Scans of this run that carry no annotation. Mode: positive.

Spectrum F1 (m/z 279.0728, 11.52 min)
peaks = [(61.0115,38),(115.0170,17),(200.0939,40),(217.0553,5),(218.0492,34),(227.0468,19),(233.0710,16),(246.0397,61),(261.0698,100),(261.7444,4),(264.0587,21)]

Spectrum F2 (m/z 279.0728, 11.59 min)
peaks = [(142.0672,54),(149.0078,14),(157.0760,36),(162.1008,28),(175.0351,5),(185.0789,26),(202.0563,11),(203.0227,15),(215.0826,13),(217.0371,33),(233.0465,41),(246.0472,100),(261.0712,32)]

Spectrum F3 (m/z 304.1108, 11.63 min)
peaks = [(81.0660,17),(214.1106,20),(226.0279,15),(227.9946,27),(230.0453,100),(242.0420,23),(245.0706,23),(245.7641,4),(276.0740,5)]

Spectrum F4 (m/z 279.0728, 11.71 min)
peaks = [(156.0628,41),(157.0745,12),(161.0580,57),(188.0369,26),(217.0418,100),(218.0481,88),(246.0343,7),(261.0653,63),(272.9658,15)]

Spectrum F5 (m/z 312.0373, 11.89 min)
peaks = [(188.0367,13),(212.0797,92),(228.0728,25),(242.0377,55),(243.0343,100),(247.0543,38),(260.2079,11),(262.9710,32),(276.0842,76),(276.9685,10),(279.8925,5),(287.0234,20),(288.9851,30),(298.9627,26)]

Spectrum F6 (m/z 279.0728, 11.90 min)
peaks = [(149.0174,16),(156.0664,16),(173.0685,8),(175.0273,16),(202.9391,5),(203.0300,6),(210.0593,7),(213.0581,3),(217.0383,18),(218.0526,10),(231.0236,9),(261.0677,100),(261.3265,4)]

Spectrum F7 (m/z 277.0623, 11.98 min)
peaks = [(86.0936,25),(156.0627,27),(215.0075,16),(216.0360,100),(231.0614,83),(231.2285,3),(234.0368,28),(261.0705,16),(277.0587,35)]

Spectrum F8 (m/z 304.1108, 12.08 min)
peaks = [(137.9684,27),(187.9199,20),(214.0931,51),(229.0386,21),(230.0513,100),(245.0674,96),(262.0959,81),(276.0965,13),(296.9595,37),(304.1080,29)]

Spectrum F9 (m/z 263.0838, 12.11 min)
peaks = [(157.0681,1),(191.0463,2),(198.0262,3),(215.0730,7),(229.0362,6),(229.2728,1),(230.0482,100),(230.9111,1),(231.2406,4),(231.2808,1),(245.0687,18),(249.1282,2),(263.0828,42)]

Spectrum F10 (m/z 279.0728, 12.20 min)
peaks = [(157.0794,14),(175.0345,43),(184.0719,11),(189.0462,4),(203.0856,8),(217.0369,100),(231.0323,23),(246.0400,42),(246.0856,8),(261.0598,42)]

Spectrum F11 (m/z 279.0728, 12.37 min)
peaks = [(104.0439,25),(120.0830,34),(175.0314,10),(185.0691,100),(217.0417,49),(245.0287,29),(261.0753,80),(261.9493,9)]

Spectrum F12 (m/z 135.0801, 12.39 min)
peaks = [(91.0555,12),(91.2343,5),(105.2492,5),(116.9749,100)]

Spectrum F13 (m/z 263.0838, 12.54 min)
peaks = [(169.0647,6),(227.9562,2),(228.0041,5),(229.0513,13),(230.0478,100),(244.0483,4),(245.0784,74),(247.9982,7),(263.0808,29)]

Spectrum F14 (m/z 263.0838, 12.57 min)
peaks = [(131.0554,10),(194.1482,7),(199.0830,34),(204.0391,5),(230.0514,100),(230.1409,3),(245.0730,36),(246.0941,2),(263.0860,31)]

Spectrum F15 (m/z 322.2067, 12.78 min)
peaks = [(83.0859,52),(143.0943,74),(216.1223,32),(271.1474,100)]

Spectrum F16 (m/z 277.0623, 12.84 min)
peaks = [(81.0348,28),(135.0765,34),(216.0273,92),(231.0452,33),(244.0491,100),(245.0471,53),(259.0786,35)]

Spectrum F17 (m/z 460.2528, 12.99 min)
peaks = [(62.0598,19),(81.0683,18),(99.0377,6),(102.0896,100),(123.1122,70),(183.0365,18),(188.0674,13),(246.1327,41)]

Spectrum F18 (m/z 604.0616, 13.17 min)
peaks = [(245.9923,29),(253.0348,54),(258.0613,17),(273.9673,13),(284.0034,23),(295.9547,12),(313.9578,46),(313.9999,57),(314.2785,14),(314.9898,56),(317.0018,100),(341.9921,84),(486.9831,27),(503.0216,18)]

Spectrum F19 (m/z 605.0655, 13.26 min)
peaks = [(240.9431,35),(259.9519,22),(270.9672,46),(296.9646,94),(310.9962,17),(313.9825,97),(314.9986,79),(330.0015,85),(341.9968,100),(342.9863,25),(394.0284,28),(498.9963,16),(516.0158,19),(548.0652,16)]

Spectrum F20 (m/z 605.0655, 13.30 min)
peaks = [(213.0493,17),(242.9623,17),(257.9800,13),(268.9826,9),(270.9531,13),(281.9867,15),(285.9766,24),(296.9710,24),(313.9781,24),(329.0121,15),(329.9963,100),(341.9793,23),(454.0066,18),(515.0260,18)]

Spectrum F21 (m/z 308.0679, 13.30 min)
peaks = [(67.0559,30),(102.0890,17),(168.0614,39),(187.0444,9),(199.0526,37),(201.0542,23),(216.0329,28),(216.1199,9),(217.0436,4),(217.0928,4),(231.0458,9),(232.0308,18),(275.0551,100),(308.0653,19)]

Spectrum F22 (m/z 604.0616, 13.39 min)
peaks = [(227.9766,14),(268.9682,26),(271.9679,25),(298.9674,15),(304.9529,24),(313.9990,100),(316.9984,32),(330.0079,38),(341.9946,41),(453.9813,16),(485.0222,24),(517.0030,37),(530.9954,15),(547.0545,48)]

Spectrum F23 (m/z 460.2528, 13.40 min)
peaks = [(84.0827,14),(102.0898,66),(123.1141,100),(128.1060,6),(159.0616,48),(169.1255,19),(184.1669,11),(339.1760,3)]

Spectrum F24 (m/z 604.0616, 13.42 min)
peaks = [(167.0945,27),(224.9984,14),(271.9669,41),(296.9582,20),(300.9519,23),(301.9714,31),(313.9993,51),(328.0020,21),(329.9887,61),(341.9969,100),(413.9582,16),(516.9878,16),(517.0609,16),(547.0323,29)]

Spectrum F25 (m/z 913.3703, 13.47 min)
peaks = [(87.0437,63),(97.0338,9),(109.0258,39),(127.0336,100),(373.1825,7),(752.4048,9),(803.6787,8)]

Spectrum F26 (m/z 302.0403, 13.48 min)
peaks = [(123.1143,61),(159.0649,39),(212.0777,81),(229.0168,43),(231.0528,100),(240.9589,25),(248.0356,40),(250.0123,23),(253.0031,29),(258.0645,89),(265.0119,32),(268.9688,52),(270.0078,89),(285.9835,37)]

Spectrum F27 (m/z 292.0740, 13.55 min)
peaks = [(154.1185,10),(161.0647,7),(169.0650,5),(183.0770,4),(186.0704,11),(200.0905,11),(212.0780,100),(215.0297,23),(227.0846,18),(228.0903,8),(259.3138,9),(260.0523,75),(276.9376,5),(277.0505,50)]

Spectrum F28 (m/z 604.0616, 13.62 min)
peaks = [(242.9647,16),(269.9804,8),(286.9863,9),(299.9807,17),(313.9832,68),(317.0060,37),(329.9974,25),(341.9908,100),(395.9812,24),(425.0158,12),(454.0088,17),(485.0399,25),(503.0148,19),(531.0257,16)]

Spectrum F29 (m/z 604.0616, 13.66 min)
peaks = [(197.0695,29),(271.9607,17),(288.9979,83),(301.9794,24),(313.9989,100),(317.0031,27),(341.9981,71),(472.9788,14),(503.0102,17),(517.0330,65),(519.0466,53),(528.7416,13),(530.9978,16),(547.0662,23)]

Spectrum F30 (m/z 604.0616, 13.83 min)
peaks = [(242.9569,22),(270.9556,20),(271.9623,32),(284.9767,11),(296.9574,12),(313.9971,100),(317.0022,17),(328.9964,10),(329.9968,29),(341.9989,47),(342.9912,15),(487.0049,20),(498.0599,18),(547.0712,43)]

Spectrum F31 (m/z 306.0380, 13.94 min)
peaks = [(105.9027,23),(210.0659,26),(217.0367,25),(229.0366,28),(233.9663,29),(243.0424,29),(244.0564,100),(245.0569,50),(246.9571,28),(258.0636,20),(276.0800,100),(277.0795,49),(279.0693,18),(299.9606,21)]

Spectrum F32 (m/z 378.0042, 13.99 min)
peaks = [(253.9912,6),(270.9773,15),(297.9489,3),(298.9601,59),(313.9901,100),(314.8435,4),(331.9902,26),(332.0502,3),(335.3883,3)]

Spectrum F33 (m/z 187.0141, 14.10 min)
peaks = [(97.9677,11),(143.4876,100),(144.5459,7),(150.4866,27),(174.9831,5),(176.1755,5)]

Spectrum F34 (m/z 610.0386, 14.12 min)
peaks = [(147.0604,7),(211.0050,7),(243.9548,14),(259.0657,8),(287.8471,14),(300.8849,7),(304.1197,23),(313.9777,44),(314.9846,8),(316.2917,10),(331.9966,100),(333.9934,36),(467.7773,7),(591.1710,4)]

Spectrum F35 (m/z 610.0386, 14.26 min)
peaks = [(57.9311,13),(253.9765,16),(265.0639,13),(298.9665,10),(299.9802,16),(312.9756,10),(313.9894,30),(314.9940,12),(315.9864,11),(332.0008,100),(347.9729,11),(440.0409,8),(472.0294,21),(503.0365,9)]

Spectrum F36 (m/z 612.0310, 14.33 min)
peaks = [(126.0501,32),(267.9851,19),(313.9813,100),(314.9905,34),(315.0332,25),(315.9848,60),(316.9836,20),(317.8938,23),(322.0036,23),(331.9989,83),(333.9907,59),(335.9759,23),(472.0378,17),(504.9945,28)]

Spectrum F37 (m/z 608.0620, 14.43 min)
peaks = [(186.9377,7),(271.0079,7),(271.9862,5),(298.9692,16),(299.8220,9),(313.9835,100),(314.2542,4),(315.0016,10),(316.0080,7),(316.7243,11),(320.0325,4),(331.9933,28),(332.9544,5),(333.2160,5)]

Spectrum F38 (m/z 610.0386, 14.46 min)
peaks = [(210.0646,7),(211.0327,6),(219.0516,6),(230.0662,7),(298.9654,16),(299.9639,9),(313.9898,62),(315.9861,35),(316.9870,6),(331.9954,100),(333.9942,7),(335.9900,8),(472.0364,32),(488.0372,13)]

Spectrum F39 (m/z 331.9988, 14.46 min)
peaks = [(72.0824,29),(95.0842,13),(180.0540,13),(226.9968,8),(227.0226,5),(230.0540,7),(232.0904,38),(243.1292,7),(243.9557,17),(253.9808,26),(274.9387,7),(285.9737,18),(298.9652,40),(313.9918,100)]

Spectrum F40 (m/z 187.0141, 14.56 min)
peaks = [(57.9324,13),(84.9478,56),(117.0535,100),(130.9399,76),(136.9806,81),(157.8621,57)]

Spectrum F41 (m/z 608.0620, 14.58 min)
peaks = [(255.9979,51),(271.9772,17),(273.9568,39),(281.0056,14),(283.9429,24),(286.9801,18),(296.9658,14),(298.9604,38),(301.9822,14),(312.9656,32),(313.9807,26),(315.9756,16),(321.0099,30),(331.9944,100)]

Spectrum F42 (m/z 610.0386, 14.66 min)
peaks = [(254.9928,4),(261.9590,10),(297.9748,5),(298.9678,36),(300.9520,5),(304.9851,6),(312.9792,3),(313.9905,67),(314.9880,5),(315.9744,9),(331.9992,100),(333.1232,4),(333.9869,14),(335.0100,4)]

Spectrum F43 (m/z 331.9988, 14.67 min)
peaks = [(86.0923,27),(113.9345,52),(222.9611,5),(244.9728,20),(281.0142,71),(285.9694,11),(298.9611,21),(299.9933,8),(312.9737,40),(313.0347,8),(313.9810,100),(314.2491,10),(315.0289,9)]

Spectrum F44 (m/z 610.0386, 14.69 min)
peaks = [(161.9732,4),(217.0390,6),(259.9730,4),(261.9637,5),(270.9810,6),(271.9864,4),(290.0146,7),(298.9788,24),(303.9883,6),(313.9880,74),(314.9967,15),(332.0001,100),(332.9975,5),(333.9886,13)]

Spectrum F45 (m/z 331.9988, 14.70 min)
peaks = [(241.9593,8),(243.9409,10),(256.0633,16),(265.9911,13),(270.9637,60),(271.9488,8),(283.9892,21),(298.9640,81),(299.2467,12),(313.9871,100),(316.8845,5)]

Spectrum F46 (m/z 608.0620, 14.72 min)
peaks = [(175.1097,41),(257.0102,21),(258.0143,14),(268.9634,30),(269.8014,13),(298.9570,31),(299.8606,10),(301.9952,30),(312.9775,14),(313.9831,70),(315.9475,12),(316.9751,21),(317.0217,14),(331.9956,100)]

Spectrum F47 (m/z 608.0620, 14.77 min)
peaks = [(256.0258,5),(258.0276,3),(270.9920,3),(271.9425,3),(273.9878,7),(287.9790,6),(289.9915,21),(298.9673,11),(299.9499,7),(313.0865,3),(313.9866,84),(318.9985,14),(331.9995,100),(332.7129,4)]

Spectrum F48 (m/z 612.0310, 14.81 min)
peaks = [(258.0078,17),(298.9717,11),(299.9544,12),(300.9582,23),(301.9698,28),(313.9866,16),(314.9742,10),(315.9885,100),(316.0570,16),(331.9882,21),(332.9996,19),(333.9896,85),(334.9894,10),(335.9812,12)]

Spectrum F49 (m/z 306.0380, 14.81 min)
peaks = [(59.9318,20),(203.0270,20),(217.0436,23),(244.0515,45),(245.0587,42),(259.0050,32),(273.9645,23),(276.0816,100),(277.0776,46),(278.0757,80),(299.9573,22),(300.9634,23),(301.9565,44),(302.9688,29)]

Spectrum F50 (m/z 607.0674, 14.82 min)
peaks = [(259.9976,30),(260.9898,15),(264.1295,20),(283.0038,8),(299.9823,13),(301.9898,29),(313.9883,100),(315.1106,15),(317.0125,14),(317.9758,14),(318.9978,11),(332.0063,51),(344.9908,18),(514.0927,13)]

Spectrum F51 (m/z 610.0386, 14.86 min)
peaks = [(238.7539,8),(239.9894,8),(258.0744,8),(265.9629,7),(273.9662,14),(283.9856,7),(298.9630,19),(303.9901,6),(313.9860,96),(314.9911,14),(315.9885,21),(316.9831,6),(321.0176,5),(331.9967,100)]

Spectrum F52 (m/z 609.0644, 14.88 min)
peaks = [(242.0041,26),(246.9555,38),(260.0646,65),(286.9588,35),(288.0132,19),(291.9942,18),(298.9584,21),(313.9865,100),(314.9868,31),(315.9784,43),(316.9988,26),(319.0033,37),(332.0027,68),(333.9951,29)]

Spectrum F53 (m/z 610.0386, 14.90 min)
peaks = [(223.9943,7),(255.0074,7),(261.9661,8),(266.9843,8),(270.9602,15),(298.9599,33),(302.9953,5),(313.9886,54),(315.9823,18),(331.9972,100),(333.0023,11),(333.9939,11),(335.9864,8),(472.0231,9)]

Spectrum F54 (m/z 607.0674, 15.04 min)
peaks = [(246.0240,61),(258.0635,51),(271.9670,33),(274.9764,21),(298.9619,21),(301.9814,18),(313.9856,34),(314.9936,22),(316.9992,100),(318.9943,19),(320.0081,61),(331.9977,47),(344.9940,41),(506.0399,32)]

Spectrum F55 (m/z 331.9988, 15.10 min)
peaks = [(87.0953,15),(115.0394,31),(157.1372,19),(216.9370,17),(243.0435,13),(265.9796,35),(268.9656,14),(281.9713,11),(297.9802,19),(298.9592,60),(300.9820,12),(312.9854,17),(313.9874,100),(332.0023,37)]

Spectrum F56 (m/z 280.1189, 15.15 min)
peaks = [(57.0700,15),(120.0572,14),(179.0317,12),(191.0571,11),(196.0679,100),(197.0644,21),(218.0371,9),(231.0395,4),(262.1135,4),(263.1161,3)]

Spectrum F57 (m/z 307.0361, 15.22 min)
peaks = [(105.0477,16),(116.1049,11),(216.0289,12),(244.0534,100),(245.0510,18),(245.9576,13),(246.0468,33),(258.0694,23),(261.0688,14),(276.0773,53),(277.0859,55),(279.0692,27),(287.9328,14),(293.9936,14)]

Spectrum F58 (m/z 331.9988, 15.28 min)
peaks = [(185.0156,25),(241.9991,43),(243.9443,19),(258.0046,48),(266.9883,29),(267.9601,29),(286.9612,13),(298.0001,15),(298.9664,34),(299.9153,39),(299.9701,41),(313.9936,100),(314.8530,23),(332.0024,71)]

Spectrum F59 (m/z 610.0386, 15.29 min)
peaks = [(199.0344,20),(226.9830,8),(242.0145,8),(265.9875,12),(270.0005,8),(271.9599,11),(290.0254,20),(303.9957,8),(313.9839,39),(316.0289,12),(331.9966,100),(332.9788,9),(333.9885,8),(346.9901,9)]

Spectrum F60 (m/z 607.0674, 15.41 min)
peaks = [(99.0434,23),(243.0452,34),(256.0010,54),(258.0620,20),(265.9780,27),(269.9570,22),(302.0003,19),(313.9900,100),(316.9948,92),(317.9810,24),(320.0038,51),(331.9992,40),(345.0031,20),(459.0342,17)]

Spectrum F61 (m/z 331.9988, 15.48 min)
peaks = [(154.0340,58),(208.0397,18),(228.0161,21),(237.9935,15),(240.9811,24),(244.9660,15),(253.0997,32),(268.9485,10),(270.9608,12),(271.9535,14),(297.9666,24),(298.9601,80),(312.9883,11),(313.9865,100)]

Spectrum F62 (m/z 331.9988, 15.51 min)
peaks = [(83.0831,56),(164.8720,13),(215.0230,12),(216.9465,9),(224.9849,12),(265.9901,20),(268.9923,9),(270.9557,25),(283.9403,18),(286.9493,9),(286.9780,7),(298.9570,20),(300.9755,11),(313.9875,100)]

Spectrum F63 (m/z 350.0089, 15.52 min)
peaks = [(102.0847,24),(143.0931,31),(178.1184,6),(188.0085,13),(202.1015,6),(265.9754,46),(270.9734,13),(272.9880,6),(286.9798,20),(298.9585,26),(312.9754,28),(313.9811,100),(318.9902,17),(331.9915,85)]

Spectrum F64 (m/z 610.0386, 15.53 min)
peaks = [(240.9709,10),(273.9623,8),(296.9575,16),(297.9649,27),(298.9666,47),(313.9905,64),(314.9849,15),(316.9934,34),(320.0107,14),(331.9922,100),(333.1258,10),(333.9966,79),(428.9955,10),(439.0469,18)]

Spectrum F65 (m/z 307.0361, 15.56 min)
peaks = [(78.0334,26),(187.0434,24),(198.0690,25),(203.9738,39),(210.0645,32),(217.0444,27),(245.0574,51),(276.0831,100),(277.0746,28),(278.0848,33),(279.0765,46),(300.9612,25),(302.9581,27),(304.9546,32)]

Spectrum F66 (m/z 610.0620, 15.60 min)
peaks = [(136.0708,32),(215.0580,25),(241.1293,46),(266.9861,35),(272.9706,24),(285.9961,24),(291.9839,31),(298.9766,40),(313.9779,100),(314.9973,43),(315.9619,21),(321.0014,20),(331.9966,60),(333.9878,30)]

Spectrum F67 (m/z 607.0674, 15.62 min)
peaks = [(172.0547,32),(231.0707,10),(256.9625,78),(269.0092,8),(271.9878,30),(272.0452,5),(294.9133,11),(301.9944,34),(313.9836,51),(317.0130,100),(320.0121,12),(332.0093,60),(532.0528,17)]

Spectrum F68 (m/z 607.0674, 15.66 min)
peaks = [(151.0156,31),(159.0574,16),(248.1405,33),(256.0020,21),(283.9950,30),(287.0340,12),(289.9993,15),(303.8630,8),(313.9821,33),(317.0069,41),(318.0092,11),(320.0064,24),(331.9970,100),(514.0416,16)]

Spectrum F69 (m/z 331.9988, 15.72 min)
peaks = [(157.0764,55),(227.1111,22),(228.1211,32),(229.9916,18),(237.9886,27),(240.9891,30),(252.9675,9),(267.9775,29),(283.9995,16),(287.1429,18),(298.9616,23),(299.9596,17),(313.9913,100),(331.9939,24)]

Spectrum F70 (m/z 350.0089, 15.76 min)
peaks = [(259.0909,27),(268.9848,17),(283.9308,16),(294.7487,10),(298.9600,11),(301.9863,22),(312.9688,19),(313.9891,100),(317.9938,27),(318.6984,6),(331.9908,69),(332.2718,12),(333.1588,8),(335.0770,11)]

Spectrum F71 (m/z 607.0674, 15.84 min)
peaks = [(215.0468,19),(255.9308,21),(258.0740,94),(258.3219,11),(272.0080,13),(298.9607,15),(302.0098,21),(313.9859,100),(317.0164,20),(319.0088,22),(320.0175,16),(330.8344,16),(331.9978,11),(476.7054,10)]

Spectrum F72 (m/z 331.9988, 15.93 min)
peaks = [(96.9556,6),(135.9703,7),(187.0503,6),(208.0483,31),(243.9522,17),(253.9937,25),(261.9669,20),(298.9581,100),(312.9699,5),(313.9903,62),(314.9939,11)]

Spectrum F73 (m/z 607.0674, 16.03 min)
peaks = [(172.9766,21),(286.0275,5),(286.9933,28),(298.9785,4),(301.9913,39),(313.9942,51),(320.0055,43),(331.9943,100),(332.9474,7),(334.8750,4),(459.0242,15),(500.0821,8),(528.0129,12)]

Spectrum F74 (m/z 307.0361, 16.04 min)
peaks = [(61.9239,22),(157.1019,33),(182.0725,41),(217.0385,22),(244.0506,100),(245.0622,71),(247.0506,83),(258.0646,30),(258.9989,32),(276.0699,70),(278.0868,63),(285.9477,22),(302.9489,22),(304.9543,26)]

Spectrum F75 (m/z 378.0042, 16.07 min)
peaks = [(104.0502,15),(207.7715,11),(224.9682,17),(243.9370,6),(274.0592,10),(283.9969,13),(286.9721,18),(297.9660,5),(298.9578,15),(313.9832,100),(314.2050,8),(331.9918,7)]

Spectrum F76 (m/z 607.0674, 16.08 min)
peaks = [(241.0252,27),(244.0058,9),(258.0726,16),(259.9935,22),(271.9707,26),(301.9880,11),(313.9881,100),(315.0078,9),(316.3626,12),(316.9674,57),(331.9992,34),(519.0404,23),(531.0340,16),(563.9655,13)]

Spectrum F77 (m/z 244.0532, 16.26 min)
peaks = [(101.9477,100),(217.0372,32),(229.0344,57)]

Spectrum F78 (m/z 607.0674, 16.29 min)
peaks = [(60.9059,5),(101.9239,13),(245.7326,4),(296.1008,8),(300.9827,10),(302.0171,15),(313.9996,39),(317.0074,100),(317.1857,5),(331.9813,13),(359.8535,5)]

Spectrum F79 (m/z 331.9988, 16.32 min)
peaks = [(202.0740,6),(229.1381,24),(257.9730,16),(261.9789,33),(277.0514,45),(283.9475,5),(286.2177,6),(286.9843,31),(299.9665,6),(302.8303,5),(312.9831,24),(313.9849,100)]

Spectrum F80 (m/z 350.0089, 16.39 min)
peaks = [(161.9743,14),(253.9750,10),(255.9834,20),(260.9604,4),(273.2627,5),(286.9772,14),(298.9612,18),(313.8782,3),(313.9880,86),(314.9859,5),(315.0422,6),(316.9786,10),(331.9939,100)]

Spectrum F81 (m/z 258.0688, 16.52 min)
peaks = [(85.0989,21),(130.0461,14),(182.0714,56),(183.0744,37),(188.0428,33),(198.0690,71),(210.0643,50),(212.0800,45),(215.0403,7),(225.0325,26),(226.9408,27),(231.0781,33),(232.0579,19),(243.0551,100)]

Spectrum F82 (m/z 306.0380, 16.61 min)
peaks = [(189.9922,25),(209.0623,35),(217.0419,24),(244.0565,83),(245.0570,87),(245.9492,25),(276.0755,100),(277.0843,48),(278.0712,27),(289.9595,21),(290.9584,36),(291.9523,33),(300.9608,34),(302.9606,34)]

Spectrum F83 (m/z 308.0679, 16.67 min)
peaks = [(78.9856,12),(165.1198,4),(170.0688,14),(216.0335,100),(219.0568,52),(229.0937,24),(245.0546,13),(248.0454,13),(260.0146,23),(275.0434,6),(275.9566,4),(308.0661,25)]

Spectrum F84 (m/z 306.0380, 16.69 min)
peaks = [(157.0705,11),(217.0369,14),(244.0542,100),(245.0454,20),(258.0635,11),(263.9657,17),(270.9874,11),(273.9457,13),(274.9546,17),(276.0797,58),(277.0814,36),(290.3037,10),(298.9533,11),(300.9687,36)]

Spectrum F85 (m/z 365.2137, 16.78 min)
peaks = [(69.0731,30),(97.0979,24),(125.0889,19),(215.1234,100),(288.9765,13)]

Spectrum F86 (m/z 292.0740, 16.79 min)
peaks = [(57.0717,100),(144.0659,37),(144.1319,5),(202.0952,62),(229.0421,85),(229.0914,52),(231.0408,14),(260.0515,61)]

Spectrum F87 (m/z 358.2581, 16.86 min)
peaks = [(62.0607,9),(83.0852,5),(102.0917,100),(107.0829,12),(123.1129,13),(160.0680,7),(165.1984,2),(302.1894,3)]

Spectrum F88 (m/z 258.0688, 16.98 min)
peaks = [(181.0640,26),(187.0249,35),(197.1014,19),(198.0658,5),(212.2023,74),(216.0239,7),(226.0389,13),(228.0174,15),(242.0325,48),(243.7920,8),(258.0650,100)]

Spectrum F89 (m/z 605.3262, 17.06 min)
peaks = [(70.0628,42),(86.1021,13),(124.1239,6),(128.1048,100),(189.0670,20),(203.1376,84),(207.0747,15),(214.9457,79),(225.8530,6),(299.3752,13),(329.9943,8),(343.0034,27),(467.9923,59),(469.9883,12)]

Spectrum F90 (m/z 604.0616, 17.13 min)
peaks = [(298.9703,11),(299.9504,25),(313.9676,100),(325.9729,6),(342.0008,49),(342.2936,7),(437.8573,10),(454.0057,11),(485.0590,11),(488.0012,13),(503.0251,26),(530.0179,7),(531.0272,19),(547.0540,17)]

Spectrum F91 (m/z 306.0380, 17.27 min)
peaks = [(59.9287,30),(173.0716,26),(217.0397,68),(230.0405,33),(244.0511,100),(245.0546,25),(246.0576,55),(256.0590,32),(265.9864,17),(276.8283,16),(277.0837,41),(278.0699,65),(300.9890,20),(301.9583,45)]

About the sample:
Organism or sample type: Streptomyces sp.
MS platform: 6530A Q-TOF LC/MS
Preparation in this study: Bacterial extracts at 300 ng/uL, 2 uL injection, reverse phase C18 LC, positive electrospray ionization on an Agilent 6530A Q-TOF.
Latitude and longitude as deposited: 26.59 N, 102.03 W
Dataset: Mexican Actinobacterial Isolates
Keywords: Streptomyces, Nocardia, Natural products
